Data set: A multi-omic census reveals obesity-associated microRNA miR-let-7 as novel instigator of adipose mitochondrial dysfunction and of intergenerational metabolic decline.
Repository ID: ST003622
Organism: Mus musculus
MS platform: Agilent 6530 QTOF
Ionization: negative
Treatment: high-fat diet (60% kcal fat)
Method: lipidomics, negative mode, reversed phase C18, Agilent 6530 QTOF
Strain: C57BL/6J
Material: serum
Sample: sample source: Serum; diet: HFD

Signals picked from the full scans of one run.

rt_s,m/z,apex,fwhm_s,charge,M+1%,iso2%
573,611.311,1.6e3,47,-,-,-
574,531.001,2.1e3,77,-,-,-
575,113.072,2.4e3,10,-,-,-
575,422.996,1.2e3,43,-,-,-
575,471.028,1.2e3,20,-,-,-
575,833.017,1.1e3,5,-,-,-
575,303.000,1.1e3,4,-,-,-
575,358.999,2.4e3,48,-,-,-
576,101.001,2.4e3,37,-,-,-
576,159.109,1.3e3,3,-,-,-
576,198.975,1.3e3,37,-,-,-
576,882.755,1.2e3,6,-,-,-
576,560.987,1.1e3,3,-,-,-
576,241.217,1.1e3,35,-,-,-
576,181.070,1.3e3,9,-,-,-
576,160.063,1.1e3,5,-,-,-
577,155.029,1.5e3,11,-,-,-
577,234.975,1.2e3,13,-,-,-
577,378.098,1.2e3,19,-,-,-
577,441.253,1.1e3,52,-,-,-
578,225.996,1.4e3,23,-,-,-
578,731.010,1.4e3,27,-,-,-
578,195.087,1.4e3,7,-,-,-
578,303.005,1.3e3,4,-,-,-
578,401.138,1.2e3,8,-,-,-
578,848.979,1.2e3,18,-,-,-
578,396.984,1.1e3,3,-,-,-
579,634.039,1.6e3,23,-,-,-
579,352.213,1.4e3,52,-,-,-
579,581.020,1.1e3,6,-,-,-
580,383.174,1.3e3,60,-,-,-
580,256.236,2.0e3,40,-,-,-
580,288.017,1.7e3,3,-,-,-
580,423.130,1.4e3,19,-,-,-
580,134.047,1.1e3,33,-,-,-
581,390.003,1.3e3,14,-,-,-
581,203.030,1.8e3,20,-,-,-
581,182.990,1.4e3,51,-,-,-
581,239.002,1.3e3,6,-,-,-
581,363.254,1.1e3,5,-,-,-
